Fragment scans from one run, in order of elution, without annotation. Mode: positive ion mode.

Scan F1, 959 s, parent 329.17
strong (>30%): 311.1385
medium (5-30%): 283.1948 293.0948 301.1172 265.0955 269.1525 285.2189 312.0861
weak (<5%): 247.1226

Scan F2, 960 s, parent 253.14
strong (>30%): 235.0772
medium (5-30%): 207.0507 217.0043 211.1438 197.1746 225.1284 209.0916
weak (<5%): 193.1454 191.1633

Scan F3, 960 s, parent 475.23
strong (>30%): 457.1557
medium (5-30%): 439.0612 456.2731 429.1255 458.1439 438.1603 411.1065 431.1981
weak (<5%): 329.2340 421.2689 413.1334 415.2776

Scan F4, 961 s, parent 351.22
strong (>30%): 333.0550
medium (5-30%): 315.1427 305.1161 291.1211 287.1226 334.1323
weak (<5%): 323.1437

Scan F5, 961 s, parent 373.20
strong (>30%): 355.1194 327.1009
medium (5-30%): 337.0912 309.1068 354.1966 329.0305 356.0208 313.0861
weak (<5%): 299.0945 291.2013 328.1496

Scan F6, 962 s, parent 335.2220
strong (>30%): 317.1231
medium (5-30%): 299.1039 289.1236 271.1457 281.1581 239.0898 135.0457
weak (<5%): 275.0821 257.1248

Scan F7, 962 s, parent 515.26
strong (>30%): 497.1536 359.1082
medium (5-30%): 479.1935 331.1371 497.9909 387.1461 471.1685 453.3106 451.2467 468.9066 480.2106 461.2651
weak (<5%): 388.2068

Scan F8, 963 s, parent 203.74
strong (>30%): 185.9961 185.1004 126.0233 175.0662 161.0067
medium (5-30%): 159.0461 168.0097 176.1438 162.0427 157.1091 144.9510 143.8851 189.1337 133.1186 147.0672 143.0673 160.0077 122.0232 147.9971
weak (<5%): 138.0393

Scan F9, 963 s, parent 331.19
strong (>30%): 313.1105
medium (5-30%): 285.1815 295.1624 271.0769 287.1008 267.2870
weak (<5%): 289.0746

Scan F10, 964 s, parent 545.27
strong (>30%): 527.1208
medium (5-30%): 509.0589 526.2805 528.1193 417.2421 499.1926 501.1610 481.2826 463.2259 483.1497
weak (<5%): 399.1446 513.1744

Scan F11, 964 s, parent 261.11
strong (>30%): 243.0950
medium (5-30%): 201.0488 215.1351 219.1535 233.0978 205.1595 173.0037 197.0965 158.9773 187.1346 225.2273 246.1970 191.1914 177.0727
weak (<5%): 242.1985 199.1035 216.8458

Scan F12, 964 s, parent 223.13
strong (>30%): 205.0099
medium (5-30%): 163.0521 177.0679 181.0899 195.0434 187.1110 148.9897 165.0046
weak (<5%): 139.0715 179.1825 151.0218 167.1756 152.9872

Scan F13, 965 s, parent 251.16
strong (>30%): 233.0709
medium (5-30%): 205.0791 215.0827 223.0219 123.0795 191.1183 177.1054 187.1275 195.0866 207.0193
weak (<5%): 209.0749 234.2784

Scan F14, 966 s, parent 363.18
strong (>30%): 345.0995
medium (5-30%): 327.1495 317.1747 299.2010 346.1454 344.2861 303.0542
weak (<5%): 301.2710

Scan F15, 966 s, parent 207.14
strong (>30%): 189.0999 150.9870 165.0439 179.1157
medium (5-30%): 147.0162 149.0359 161.0382 123.0959 94.9132 163.1218 111.0569 108.9914 136.9404 171.0786 107.0287 121.0765
weak (<5%): 192.1576 190.0267

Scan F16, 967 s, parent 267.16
strong (>30%): 249.0319
medium (5-30%): 221.0492 230.9751 239.0778 225.0694 207.0362 250.0942 209.1215

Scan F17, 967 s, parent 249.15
strong (>30%): 231.0800
medium (5-30%): 203.1107 189.1333 147.0407 213.0682 207.0693 161.0884 221.1482 175.1742 185.1154 205.1550 193.0565
weak (<5%): 187.1109 171.1670 164.9812

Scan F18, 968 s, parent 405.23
strong (>30%): 387.1637
medium (5-30%): 369.1259 359.1272 341.2017 277.0397 345.0374 278.0802 387.9212
weak (<5%): 343.2378 361.3246

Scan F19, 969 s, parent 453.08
strong (>30%): 435.0911 417.1211 434.1917
medium (5-30%): 407.0779 289.2054 409.1551 389.1699 416.2399 371.1782 425.3053 406.1555 391.1397 408.0393
weak (<5%): 337.0415 436.1159 411.0972 307.0041 347.0843 365.0599

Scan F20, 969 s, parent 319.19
strong (>30%): 301.1591
medium (5-30%): 273.1146 283.1169 255.1246 291.1503 259.1009 245.1411 257.2439 275.3368
weak (<5%): 277.1319

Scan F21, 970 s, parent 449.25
strong (>30%): 431.1296
medium (5-30%): 413.1944 403.1448 432.1562 389.1782 367.0714 395.0173 404.1339 303.0892 405.1281 321.1131 385.0273 430.2112
weak (<5%): 414.0979 412.3614 421.1896

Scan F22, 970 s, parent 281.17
strong (>30%): 263.0534
medium (5-30%): 245.0850 235.0708 253.0822 221.0609 239.1468 223.1438 249.1656 237.1079
weak (<5%): 175.0413 209.1159

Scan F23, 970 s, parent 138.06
strong (>30%): 95.8985 97.0205 119.9582
medium (5-30%): 109.9849 121.0199 111.0707 95.0734

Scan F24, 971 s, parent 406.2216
strong (>30%): 388.1581 389.0504
medium (5-30%): 361.1705 343.0799 360.1981 370.2131 371.1913 346.3507 236.1046 374.1079 362.2636 389.7933 332.0627
weak (<5%): 344.2024 387.0952

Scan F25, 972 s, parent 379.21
strong (>30%): 361.0666
medium (5-30%): 315.1399 333.0566 343.0631 362.0617 314.1030 319.0642 360.2275
weak (<5%): 334.8758 251.1664

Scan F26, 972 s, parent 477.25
strong (>30%): 459.1126
medium (5-30%): 441.1986 458.2041 431.1021 460.1703 413.3319 423.3428 415.2559 349.1713 417.1554 442.2438 395.1637
weak (<5%): 331.2399 433.2040 430.2292

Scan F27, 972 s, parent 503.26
strong (>30%): 485.1003
medium (5-30%): 467.0870 457.0959 375.1573 485.9660 439.1360 441.2361 443.2883
weak (<5%): 449.1255 503.2601

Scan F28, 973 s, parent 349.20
strong (>30%): 331.1165
medium (5-30%): 313.1042 303.0543 289.0609 285.0769
weak (<5%): 295.2536 221.1715

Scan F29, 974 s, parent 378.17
strong (>30%): 314.1520 360.1619 313.1756 359.0896
medium (5-30%): 361.0942 312.1028 333.0587 121.9296 343.2116 315.1742 332.1584 342.1143
weak (<5%): 341.1711 331.1835

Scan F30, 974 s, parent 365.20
strong (>30%): 347.1365
medium (5-30%): 329.0394 319.0382 346.2338 347.9982 301.1590 320.0752 337.1410 305.1788
weak (<5%): 291.1302 247.1561

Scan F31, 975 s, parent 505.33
strong (>30%): 487.1347
medium (5-30%): 469.1267 447.2777 377.1954 488.0946 451.2501 459.1502 443.0892 389.1524 461.4099 445.1557
weak (<5%): 460.1070 470.1715 486.5491

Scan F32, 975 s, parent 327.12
strong (>30%): 281.0660 309.0280
medium (5-30%): 220.9953 247.0541 267.0306 291.0786 263.1089 235.0671 299.1721
weak (<5%): 237.0782

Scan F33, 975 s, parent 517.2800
strong (>30%): 499.1407
medium (5-30%): 481.1991 471.1689 473.2991 500.0790 389.2476 453.1609 498.1802 437.2258
weak (<5%): 455.2171 457.1602

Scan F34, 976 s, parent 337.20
strong (>30%): 319.1078
medium (5-30%): 301.0752 291.0695 277.0992 320.0771 309.0923 235.2177 273.1256

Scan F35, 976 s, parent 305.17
strong (>30%): 287.0906
medium (5-30%): 259.0897 269.1057 245.1363 261.2173 263.1754 286.1073
weak (<5%): 277.0746

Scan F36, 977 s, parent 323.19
strong (>30%): 305.1100
medium (5-30%): 287.2558 277.1385 263.0867 295.0568 261.1956 259.2057
weak (<5%): 279.2733 249.0896 281.2010 306.1570 264.9736

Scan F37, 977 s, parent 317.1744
strong (>30%): 299.1325
medium (5-30%): 215.1171 271.1823 285.1242 281.1828 289.1032 257.0580 253.1347 275.2644 219.0363
weak (<5%): 267.1522 273.2117 213.0792 239.2224

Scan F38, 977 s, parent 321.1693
strong (>30%): 303.0414
medium (5-30%): 275.1181 285.1042 261.0446 257.1505 293.0317
weak (<5%): 277.0449 263.0981

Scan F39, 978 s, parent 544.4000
strong (>30%): 527.1833 526.2419
medium (5-30%): 509.2322 417.2188 507.9118 498.2780 499.0431 501.2070 480.1892 463.3055
weak (<5%): 508.4258 500.1559 514.4743

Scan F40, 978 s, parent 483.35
strong (>30%): 465.1184
medium (5-30%): 466.0598 437.0737 447.2516 439.2661 174.9972 233.0555 438.2451 425.3056 291.0530 429.2516 356.3230 309.1708 448.1029 454.8009 420.2086 419.1968
weak (<5%): 341.2075 421.1838 335.3661 354.9755 440.2414

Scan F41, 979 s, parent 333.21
strong (>30%): 315.1296
medium (5-30%): 287.0642 297.1209 269.2116 305.0586 273.0693

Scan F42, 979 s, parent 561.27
strong (>30%): 543.0735
medium (5-30%): 525.1326 542.2840 544.1534 515.2156 517.2780 499.1744 498.3419 497.2115 433.2904 507.1104
weak (<5%): 533.2689 529.1602 496.3669

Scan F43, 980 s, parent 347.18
strong (>30%): 329.1172
medium (5-30%): 301.1349 311.0689 283.1658 287.1511 285.1711 303.0514
weak (<5%): 273.0786 269.2317

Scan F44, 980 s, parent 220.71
strong (>30%): 203.0606 202.0512 179.0997
medium (5-30%): 161.0845 193.1203 175.0530 174.1158 178.0946 165.0202 204.1993 177.0928 149.9411 206.0775 185.2225 146.9533 192.0375 205.0680 163.0536 151.0499 159.1248 162.0138
weak (<5%): 138.0227 164.0717 120.9538 159.9819 133.0260

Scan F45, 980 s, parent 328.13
strong (>30%): 282.0504 310.1011
medium (5-30%): 222.1114 281.1922 263.9942 236.0852 248.0540 311.0605 268.0532 246.9797 292.0681
weak (<5%): 238.2042 250.1072 309.1560

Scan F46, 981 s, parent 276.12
strong (>30%): 258.1103
medium (5-30%): 230.1682 259.0661 234.0132 248.2411 231.1348 257.1682 216.0950 136.0384 232.0817 240.1480 218.0485 188.2337 202.2289
weak (<5%): 212.1964

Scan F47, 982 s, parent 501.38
strong (>30%): 483.1592 484.0989
medium (5-30%): 465.1089 373.1616 455.1515 456.2090 466.0187 439.2332
weak (<5%): 437.2990 457.2422 482.5136

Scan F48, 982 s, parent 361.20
strong (>30%): 343.0869
medium (5-30%): 315.0660 325.0760 297.0941 301.1927 299.1637 342.3102 344.0077
weak (<5%): 283.0562 333.0093

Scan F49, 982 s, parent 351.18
strong (>30%): 333.0984
medium (5-30%): 315.0940 305.0883 291.1785 309.9508 287.1247 333.9896 332.2220

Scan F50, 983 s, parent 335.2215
strong (>30%): 317.0970
medium (5-30%): 299.1657 289.1209 271.1574 275.0852 281.1734 257.1788
weak (<5%): 207.1625 291.2539

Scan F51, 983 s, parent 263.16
strong (>30%): 245.1057 203.0029
medium (5-30%): 207.0373 217.1386 185.0446 189.0522 161.0589 235.1148 159.1658 227.1224 175.0697 147.0001 221.2427 199.1323 219.1161
weak (<5%): 173.0091 231.0546

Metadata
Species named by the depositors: Coral reef sea water
Mass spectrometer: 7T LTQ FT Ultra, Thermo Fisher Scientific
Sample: treatment: off reef seawater; method: reverse phase LC, positive ESI, FT-ICR; setting: near-shore hard bottom reef; material: seawater dissolved organic matter extract
Data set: MetaboLights MTBLS281 - GNPS Sponge exhalent seawater contains a unique chemical profile of dissolved organic matter
Repository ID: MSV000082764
